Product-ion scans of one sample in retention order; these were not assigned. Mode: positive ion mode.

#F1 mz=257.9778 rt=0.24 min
**S [over 40%]** 125.000; 184.073; 104.106
**M [10 to 40%]** 199.987; 86.098; 181.980
**W [up to 10%]** 185.078; 166.063; 179.976; 228.911; 190.964; 158.927; 154.944; 215.994

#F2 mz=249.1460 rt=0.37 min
**S [over 40%]** 84.045; 120.081; 183.114
**M [10 to 40%]** 103.054; 84.081; 127.088; 102.057; 72.081; 86.096; 130.087; 175.118; 118.086; 70.066; 155.083

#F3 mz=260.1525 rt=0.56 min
**S [over 40%]** 84.081; 129.102
**M [10 to 40%]** 86.097; 205.096; 213.087; 84.045; 150.060; 167.081; 177.103; 133.031
**W [up to 10%]** 104.053; 130.050; 222.124; 146.129

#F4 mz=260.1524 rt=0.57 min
**S [over 40%]** 84.081; 129.102; 86.096
**M [10 to 40%]** 84.045; 150.058; 177.102; 167.082; 133.032; 205.097; 213.088; 149.107; 112.076
**W [up to 10%]** 130.104; 104.052

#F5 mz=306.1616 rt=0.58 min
**S [over 40%]** 110.071; 156.076
**M [10 to 40%]** 86.097; 199.070; 72.081; 181.062; 129.102; 226.084; 102.055
**W [up to 10%]** 84.044; 157.061; 141.099; 155.118; 155.080

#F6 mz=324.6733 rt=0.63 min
**S [over 40%]** 129.102; 84.081
**M [10 to 40%]** 205.097; 167.081; 86.097; 84.045; 130.050; 148.061; 222.124; 214.103; 240.134; 239.151; 104.053; 285.157

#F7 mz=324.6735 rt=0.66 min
**S [over 40%]** 129.102; 84.081
**M [10 to 40%]** 167.081; 205.098; 86.097; 84.045; 148.060; 130.050; 240.133; 195.113; 239.150; 222.124
**W [up to 10%]** 136.076; 101.072

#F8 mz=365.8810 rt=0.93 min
**S [over 40%]** 129.102; 130.049
**M [10 to 40%]** 169.099; 240.135; 84.082; 141.103; 120.081; 84.044; 70.065; 239.152; 241.136; 147.076
**W [up to 10%]** 148.061; 112.087

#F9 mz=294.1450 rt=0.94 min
**S [over 40%]** 120.081
**M [10 to 40%]** 166.087; 84.045; 276.136; 83.061
**W [up to 10%]** 186.092; 121.084; 231.113; 209.094; 129.103; 103.054; 230.128; 101.071

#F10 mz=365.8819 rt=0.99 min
**S [over 40%]** 129.102
**M [10 to 40%]** 130.050; 169.097; 240.133; 84.081; 141.103; 70.065; 84.045; 239.148; 147.077; 112.086
**W [up to 10%]** 120.081; 143.118; 248.156

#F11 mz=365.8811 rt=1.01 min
**S [over 40%]** 129.102
**M [10 to 40%]** 169.098; 130.050; 141.102; 240.135; 84.082; 84.045; 147.077; 70.066
**W [up to 10%]** 112.088; 130.104; 120.083; 115.086; 239.149

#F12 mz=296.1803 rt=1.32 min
**S [over 40%]** 136.076
**M [10 to 40%]** 147.111; 244.166; 91.055; 119.049
**W [up to 10%]** 70.066; 86.097; 129.105; 245.169; 130.086

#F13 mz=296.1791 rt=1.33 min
**S [over 40%]** 136.076
**M [10 to 40%]** 86.097; 119.049; 244.166; 91.057; 147.045; 84.082
**W [up to 10%]** 147.111; 130.084; 137.080; 70.066; 120.077; 245.164; 129.105

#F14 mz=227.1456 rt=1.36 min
**S [over 40%]** 110.071
**M [10 to 40%]** 156.078; 86.097
**W [up to 10%]** 72.081; 157.077; 136.930; 111.076

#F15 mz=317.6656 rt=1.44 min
**S [over 40%]** 129.102; 84.081; 201.124
**M [10 to 40%]** 156.103; 86.097; 260.105; 167.083; 141.102; 213.088; 104.052; 261.091; 202.128; 112.076; 146.129

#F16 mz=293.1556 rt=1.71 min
**S [over 40%]** 136.076; 129.103
**M [10 to 40%]** 91.055; 119.048; 84.081; 120.080; 147.043; 137.077; 239.148
**W [up to 10%]** 130.108; 139.087; 128.082; 84.045; 240.134

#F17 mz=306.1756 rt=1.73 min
**S [over 40%]** 129.102
**M [10 to 40%]** 84.081; 240.136; 86.097; 102.056; 168.105
**W [up to 10%]** 84.046; 186.125; 136.075; 120.077; 141.100; 169.098; 195.114; 181.062

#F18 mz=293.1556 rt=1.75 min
**S [over 40%]** 136.076; 129.102
**M [10 to 40%]** 119.049; 84.081; 91.055; 147.044; 120.080; 239.150
**W [up to 10%]** 137.080; 240.135; 118.065; 83.061; 186.129; 120.051

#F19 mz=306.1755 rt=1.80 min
**S [over 40%]** 129.102
**M [10 to 40%]** 84.080; 240.136; 84.044; 186.124
**W [up to 10%]** 86.096; 130.105; 102.055; 198.131; 139.085; 146.060; 141.103; 169.096; 136.078

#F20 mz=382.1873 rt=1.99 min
**S [over 40%]** 129.102
**M [10 to 40%]** 84.045; 84.081; 201.124; 86.097; 181.060; 260.106; 213.088; 150.059; 199.073; 102.055; 371.174
**W [up to 10%]** 133.031; 261.094

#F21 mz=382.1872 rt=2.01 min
**S [over 40%]** 129.102
**M [10 to 40%]** 84.045; 84.081; 181.061; 86.097; 201.125; 150.058; 199.072; 102.055; 260.107; 261.090; 213.088; 371.176
**W [up to 10%]** 167.081

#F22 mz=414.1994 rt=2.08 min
**S [over 40%]** 156.077; 187.108; 110.071
**M [10 to 40%]** 171.077; 189.088; 244.094; 217.083; 269.162; 229.118; 215.103; 201.125; 199.074; 129.065; 145.097

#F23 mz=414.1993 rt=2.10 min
**S [over 40%]** 156.077; 110.071; 187.108
**M [10 to 40%]** 171.077; 189.087; 217.082; 129.066; 201.125; 269.160; 215.103; 229.118; 244.093; 226.083
**W [up to 10%]** 199.071

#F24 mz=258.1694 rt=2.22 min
**S [over 40%]** 175.119
**M [10 to 40%]** 141.102; 86.097; 113.106; 110.024; 158.094; 116.068; 130.096; 156.113
**W [up to 10%]** 131.003; 149.013; 115.088; 96.081; 253.167

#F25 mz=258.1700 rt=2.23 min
**S [over 40%]** 175.119
**M [10 to 40%]** 86.096; 141.103; 113.108; 158.092; 110.024; 130.098; 116.071; 70.066
**W [up to 10%]** 156.113; 98.025; 149.013; 112.086; 253.167

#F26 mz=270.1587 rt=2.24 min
**S [over 40%]** 120.081; 129.103; 84.082
**M [10 to 40%]** 103.054; 130.087; 121.083; 157.060; 218.153
**W [up to 10%]** 147.113; 224.173; 131.003; 209.089; 184.108; 105.046

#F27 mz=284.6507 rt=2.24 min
**S [over 40%]** 110.072; 170.060; 132.082
**M [10 to 40%]** 159.093; 156.080; 181.110; 136.086; 138.090; 130.064; 142.065
**W [up to 10%]** 209.104; 116.070; 192.070; 111.074

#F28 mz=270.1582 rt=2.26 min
**S [over 40%]** 120.081; 129.102
**M [10 to 40%]** 84.081; 103.055; 147.113; 130.087; 121.084
**W [up to 10%]** 209.092; 226.122; 157.063; 218.152; 86.097; 244.133

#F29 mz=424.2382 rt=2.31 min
**S [over 40%]** 136.076
**M [10 to 40%]** 129.102; 169.134; 181.097; 240.135; 147.045; 197.130
**W [up to 10%]** 137.079; 119.049; 239.153; 91.055; 120.080; 300.191; 84.047

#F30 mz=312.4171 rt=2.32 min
**S [over 40%]** 136.076
**M [10 to 40%]** 129.103; 110.072; 231.124; 159.076
**W [up to 10%]** 86.096; 119.049; 130.086; 84.083; 176.118; 137.080; 70.065; 157.100; 187.071

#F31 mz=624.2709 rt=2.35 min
**S [over 40%]** 622.030; 274.141; 136.076
**M [10 to 40%]** 185.093; 177.088; 275.144; 157.098; 540.007
**W [up to 10%]** 159.077; 437.205; 187.072; 350.136; 137.079; 70.066

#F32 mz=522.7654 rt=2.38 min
**S [over 40%]** 332.147; 235.092; 86.097; 129.104; 148.061
**M [10 to 40%]** 157.098; 240.136; 472.242; 484.210; 444.245; 131.118; 373.174; 185.093; 84.081

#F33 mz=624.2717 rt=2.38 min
**S [over 40%]** 622.030; 274.141
**M [10 to 40%]** 136.076; 185.093; 540.007
**W [up to 10%]** 177.088; 157.098; 275.144; 159.077; 187.072; 437.205

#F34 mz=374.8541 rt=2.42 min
**S [over 40%]** 84.081; 129.102; 189.087; 70.066
**M [10 to 40%]** 321.157; 373.174; 240.135; 175.119; 356.149; 217.083; 136.077; 213.124; 126.055; 112.086

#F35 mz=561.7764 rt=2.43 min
**S [over 40%]** 561.775; 84.081; 129.103
**M [10 to 40%]** 488.249; 373.173; 356.150; 240.135; 444.246; 321.157; 245.078; 338.181; 213.125; 554.258; 217.081

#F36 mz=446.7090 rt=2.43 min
**S [over 40%]** 129.102
**M [10 to 40%]** 148.061; 84.045; 102.056; 86.097; 84.082; 104.053; 201.125; 130.050; 181.061; 217.083; 205.098; 199.071
**W [up to 10%]** 227.066

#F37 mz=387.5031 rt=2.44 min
**S [over 40%]** 169.134
**M [10 to 40%]** 197.129; 70.065; 189.127; 170.135
**W [up to 10%]** 183.151; 86.097; 84.081; 72.082; 185.164; 286.177; 129.100; 213.160; 136.074

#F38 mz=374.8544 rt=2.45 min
**S [over 40%]** 84.081; 129.103
**M [10 to 40%]** 189.089; 321.157; 70.066; 373.175; 240.135; 175.120; 136.076; 356.153; 112.087; 84.045; 115.087; 213.126

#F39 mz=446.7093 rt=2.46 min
**S [over 40%]** 129.103
**M [10 to 40%]** 84.045; 86.097; 84.081; 102.057; 148.061; 201.124; 181.061; 200.140; 130.051; 199.072; 217.084; 136.077; 222.121

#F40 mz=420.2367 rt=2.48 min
**S [over 40%]** 136.076; 129.102
**M [10 to 40%]** 130.050; 240.135; 169.098; 200.140; 141.102; 147.076; 84.081; 84.045; 137.080; 119.050; 207.113
**W [up to 10%]** 130.105

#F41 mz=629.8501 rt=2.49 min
**S [over 40%]** 129.103; 385.257
**M [10 to 40%]** 629.851; 136.076; 200.139; 513.306; 512.798; 175.120; 207.113; 448.751; 240.134; 241.082
**W [up to 10%]** 147.078; 495.308

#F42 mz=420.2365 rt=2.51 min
**S [over 40%]** 136.076; 129.103
**M [10 to 40%]** 130.050; 240.135; 169.098; 141.103; 147.076; 84.081; 119.049; 84.045; 200.141
**W [up to 10%]** 239.151; 207.112; 137.080

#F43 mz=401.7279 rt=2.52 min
**S [over 40%]** 244.129; 136.076; 129.102; 299.208; 147.077; 181.134; 70.066; 84.081; 233.130
**M [10 to 40%]** 130.050; 182.133; 281.199; 155.118; 200.140

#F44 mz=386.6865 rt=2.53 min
**S [over 40%]** 227.114; 136.076; 244.142
**M [10 to 40%]** 379.210; 165.055; 185.095; 228.116; 209.105
**W [up to 10%]** 157.098; 182.082; 123.043; 119.048; 129.103; 137.079

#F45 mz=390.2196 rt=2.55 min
**S [over 40%]** 227.114; 136.076; 244.141; 228.118
**M [10 to 40%]** 137.080; 245.142; 129.102; 110.072; 380.213; 379.210; 165.054; 119.050; 70.066; 209.105

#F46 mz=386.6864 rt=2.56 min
**S [over 40%]** 227.115; 136.076; 244.141
**M [10 to 40%]** 379.211; 165.055; 209.104; 185.096; 228.117
**W [up to 10%]** 182.082; 119.049; 123.044; 157.099; 70.066; 137.079

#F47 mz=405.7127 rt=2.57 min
**S [over 40%]** 136.076
**M [10 to 40%]** 244.130; 129.103; 147.078; 119.050; 137.080; 147.045; 130.049; 240.139
**W [up to 10%]** 239.152; 181.097; 143.118; 91.054; 271.112

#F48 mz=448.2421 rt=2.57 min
**S [over 40%]** 216.099; 146.118; 105.066; 233.151; 181.062
**M [10 to 40%]** 173.129; 126.055; 199.073; 164.034; 120.081; 86.097; 171.077; 188.104; 303.132

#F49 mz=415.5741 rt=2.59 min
**S [over 40%]** 129.103
**M [10 to 40%]** 244.167; 84.081; 216.135; 147.114; 110.071
**W [up to 10%]** 130.088; 315.208; 228.168; 104.054; 70.066; 72.080; 226.158; 120.081

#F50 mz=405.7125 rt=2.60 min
**S [over 40%]** 136.077; 120.080
**M [10 to 40%]** 147.077; 129.103; 244.130; 130.051; 188.070; 183.115; 240.135; 86.096; 137.078; 119.051; 173.092; 84.082

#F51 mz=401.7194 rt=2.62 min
**S [over 40%]** 129.103; 84.081; 197.166; 86.098; 136.039; 130.050; 214.192; 185.057
**M [10 to 40%]** 148.060; 357.217; 229.118; 102.055; 84.045; 136.075

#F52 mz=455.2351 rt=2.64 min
**S [over 40%]** 129.102; 240.136; 86.097; 391.195; 321.157; 239.152; 373.175
**M [10 to 40%]** 217.083; 84.081; 189.088; 70.066; 131.118; 326.160; 157.098

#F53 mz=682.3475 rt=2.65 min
**S [over 40%]** 682.348; 651.312
**M [10 to 40%]** 242.151; 561.774; 131.118; 652.315; 129.103; 240.134; 562.277; 86.097; 239.152; 617.297; 634.285; 225.125

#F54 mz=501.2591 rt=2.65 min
**S [over 40%]** 200.104; 240.135; 86.097; 129.102; 239.152; 183.076
**M [10 to 40%]** 201.107; 189.125; 386.205; 328.161; 351.166; 369.197; 341.679; 229.103

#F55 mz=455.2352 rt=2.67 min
**S [over 40%]** 129.102; 240.136; 86.097; 321.158; 391.195; 239.151
**M [10 to 40%]** 189.089; 373.174; 84.081; 217.083; 171.150; 131.118; 70.066; 338.185

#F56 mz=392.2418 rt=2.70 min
**S [over 40%]** 129.103
**M [10 to 40%]** 86.097; 169.133; 132.102; 211.119; 268.171; 240.136; 84.045; 120.081; 239.117; 136.077; 185.167; 84.081; 130.105

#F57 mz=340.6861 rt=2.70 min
**S [over 40%]** 120.081; 129.103
**M [10 to 40%]** 226.119; 84.081; 103.055
**W [up to 10%]** 121.084; 244.130; 209.093

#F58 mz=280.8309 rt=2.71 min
**S [over 40%]** 110.071; 120.082
**M [10 to 40%]** 84.081; 84.045; 130.049; 166.061; 217.135; 176.118; 129.102; 251.152; 70.066; 233.140; 223.155; 197.165

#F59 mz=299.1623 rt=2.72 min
**S [over 40%]** 120.081
**M [10 to 40%]** 103.055; 287.152
**W [up to 10%]** 121.084; 112.087; 157.109; 70.066; 166.087; 185.105; 228.103; 245.130; 84.045

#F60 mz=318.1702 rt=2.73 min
**S [over 40%]** 110.072; 120.081; 129.103
**M [10 to 40%]** 84.082; 257.141; 212.119; 186.125; 285.136
**W [up to 10%]** 111.075; 121.085; 274.159; 136.075; 86.097; 103.055

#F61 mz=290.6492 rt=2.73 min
**S [over 40%]** 120.081
**M [10 to 40%]** 103.054; 129.105; 70.067; 84.081; 140.084; 112.088
**W [up to 10%]** 121.085; 115.087; 130.086; 146.118; 271.122; 286.145; 86.096

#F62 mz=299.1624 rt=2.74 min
**S [over 40%]** 120.081
**M [10 to 40%]** 103.055; 287.152
**W [up to 10%]** 112.087; 121.085; 157.109; 70.066; 245.129; 84.045; 185.104; 228.103

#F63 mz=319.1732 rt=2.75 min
**S [over 40%]** 110.072; 129.103; 120.082
**M [10 to 40%]** 84.081; 130.050; 166.064; 136.076; 84.045; 70.066; 251.150; 209.093
**W [up to 10%]** 86.097; 176.121; 235.122

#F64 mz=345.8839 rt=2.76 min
**S [over 40%]** 84.081; 129.102
**M [10 to 40%]** 86.097; 120.081; 136.076; 321.155; 216.096; 105.067; 175.118; 112.086; 197.164; 338.147; 303.180; 165.053

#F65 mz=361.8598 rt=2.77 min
**S [over 40%]** 110.072; 129.103; 130.051; 84.045; 176.120
**M [10 to 40%]** 120.081; 217.135; 70.066; 198.088; 226.084; 226.120; 181.062; 84.081; 354.181

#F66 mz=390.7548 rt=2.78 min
**S [over 40%]** 372.225; 258.147; 226.119; 169.134; 129.102; 185.165; 257.162
**M [10 to 40%]** 86.097; 198.125; 115.087; 275.173; 337.188; 373.229; 70.067

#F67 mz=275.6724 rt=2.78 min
**S [over 40%]** 136.077; 239.151; 120.081
**M [10 to 40%]** 185.103; 112.086; 70.065; 91.056; 119.049; 180.103; 129.102; 103.054; 197.128; 86.095; 84.081

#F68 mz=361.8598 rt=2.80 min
**S [over 40%]** 110.072; 129.102; 130.050; 84.045
**M [10 to 40%]** 120.082; 176.120; 217.134; 70.067; 226.119; 84.082; 226.082; 86.097; 181.061; 136.078

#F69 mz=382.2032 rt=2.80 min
**S [over 40%]** 129.103; 136.076; 84.081
**M [10 to 40%]** 110.071; 199.072; 86.097; 189.087; 72.084; 144.066; 314.096; 310.179; 251.102; 196.099; 119.050

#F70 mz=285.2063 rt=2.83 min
**S [over 40%]** 253.167; 84.081; 129.103
**M [10 to 40%]** 185.104; 270.194; 70.066; 211.153; 194.119; 254.171; 130.087; 120.082; 183.151; 86.098; 228.183

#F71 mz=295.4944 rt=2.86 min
**S [over 40%]** 110.072; 120.081; 129.103; 84.082
**M [10 to 40%]** 176.120; 84.046; 103.055; 226.119; 70.066; 181.062; 86.097
**W [up to 10%]** 166.063; 95.060; 139.051

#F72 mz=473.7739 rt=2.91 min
**S [over 40%]** 136.076
**M [10 to 40%]** 129.103; 169.134; 181.098; 240.136; 239.151; 197.130; 137.080
**W [up to 10%]** 132.103; 147.045; 292.131; 268.168; 399.262; 119.050

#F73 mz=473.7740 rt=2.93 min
**S [over 40%]** 136.076
**M [10 to 40%]** 129.103; 169.134; 181.098; 240.136; 197.130; 137.080
**W [up to 10%]** 239.151; 268.168; 132.102; 119.050; 147.045; 399.262; 203.141

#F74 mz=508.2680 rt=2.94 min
**S [over 40%]** 129.103; 86.097; 200.104; 213.126; 240.135; 328.161; 239.152
**M [10 to 40%]** 183.079; 203.142; 369.198; 229.102; 89.071; 201.107; 257.159

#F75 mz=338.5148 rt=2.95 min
**S [over 40%]** 110.072; 120.081; 188.072
**M [10 to 40%]** 244.169; 129.102; 239.151; 70.066; 146.060; 147.114; 84.081; 136.078; 130.085; 248.095; 197.126

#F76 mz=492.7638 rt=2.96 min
**S [over 40%]** 227.115; 136.076; 185.166; 366.168; 244.141; 456.296
**M [10 to 40%]** 357.227; 86.097; 185.094; 72.082; 269.115; 157.099; 182.083; 165.056

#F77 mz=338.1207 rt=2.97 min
**S [over 40%]** 120.082; 110.072
**M [10 to 40%]** 70.066; 239.087; 129.104; 248.093; 312.087; 84.081; 224.081; 233.086; 244.166; 136.079; 86.098; 121.083

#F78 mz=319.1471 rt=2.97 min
**S [over 40%]** 120.081; 217.084
**M [10 to 40%]** 189.088; 171.078; 166.087
**W [up to 10%]** 129.066; 70.067; 129.103; 121.085; 157.099; 103.054; 84.082; 145.098; 288.122

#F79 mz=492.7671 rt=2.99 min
**S [over 40%]** 129.103; 86.097; 136.076; 185.167; 227.115; 382.248; 183.150; 229.118; 201.125; 199.181
**M [10 to 40%]** 230.115; 366.171; 399.274; 185.094

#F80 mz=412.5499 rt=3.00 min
**S [over 40%]** 136.076; 129.103; 84.082; 373.176; 240.138
**M [10 to 40%]** 269.125; 189.088; 120.081; 356.154; 217.083; 86.096; 70.066; 72.081; 112.087

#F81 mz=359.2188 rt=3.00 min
**S [over 40%]** 129.103; 86.097; 344.205; 157.109
**M [10 to 40%]** 240.147; 230.151; 285.167; 70.066; 329.222; 279.135; 136.076; 257.172; 112.086; 256.167

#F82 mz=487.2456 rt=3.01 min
**S [over 40%]** 136.076
**M [10 to 40%]** 181.099; 129.103; 292.131; 407.195; 226.120; 390.169; 147.045
**W [up to 10%]** 137.079; 119.050; 240.136; 239.152; 120.081; 293.117

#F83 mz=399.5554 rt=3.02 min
**S [over 40%]** 130.051; 110.072; 129.103; 217.135; 84.045; 86.097
**M [10 to 40%]** 120.081; 131.119; 244.131; 176.119; 235.121; 226.121; 245.130; 242.152

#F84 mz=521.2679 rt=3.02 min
**S [over 40%]** 187.145; 156.078
**M [10 to 40%]** 110.072; 86.098; 217.085; 234.125; 120.082; 215.141; 188.147; 269.162; 187.109
**W [up to 10%]** 316.151; 142.123; 129.104

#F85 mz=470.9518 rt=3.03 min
**S [over 40%]** 173.130; 129.104; 372.227; 86.097
**M [10 to 40%]** 226.118; 216.098; 110.072; 258.148; 201.125; 216.136; 70.066; 84.081; 115.087; 275.176

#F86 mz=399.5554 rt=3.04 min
**S [over 40%]** 136.076; 130.051; 110.072; 129.103
**M [10 to 40%]** 217.134; 84.045; 86.097; 120.081; 176.119; 131.119; 207.115; 70.066; 235.120; 244.130

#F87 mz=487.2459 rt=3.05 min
**S [over 40%]** 136.076
**M [10 to 40%]** 129.103; 181.099; 292.131; 226.120; 390.168
**W [up to 10%]** 147.044; 137.080; 407.195; 240.137; 119.050; 293.117; 120.082; 239.152

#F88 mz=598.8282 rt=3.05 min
**S [over 40%]** 143.082; 462.236; 86.097; 217.135; 147.078; 218.115; 598.828; 245.130; 191.086; 131.118; 129.103; 110.072
**M [10 to 40%]** 316.166; 244.131

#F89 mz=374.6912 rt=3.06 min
**S [over 40%]** 167.082; 244.167; 86.097; 185.093
**M [10 to 40%]** 147.113; 188.073; 217.136; 129.103; 120.081; 70.066; 233.096; 242.151; 130.087; 84.082

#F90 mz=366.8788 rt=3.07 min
**S [over 40%]** 129.103; 159.093; 256.147; 284.141
**M [10 to 40%]** 244.168; 84.082; 125.072; 355.201; 127.087; 147.113; 272.177; 354.215; 130.066; 70.066

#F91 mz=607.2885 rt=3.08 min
**S [over 40%]** 215.141
**M [10 to 40%]** 243.136; 129.103; 197.130; 86.098; 493.890; 493.558; 136.075; 216.143; 110.073; 70.066; 365.188
**W [up to 10%]** 212.105; 147.114

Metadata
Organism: Mus musculus
Acquired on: impact
Sample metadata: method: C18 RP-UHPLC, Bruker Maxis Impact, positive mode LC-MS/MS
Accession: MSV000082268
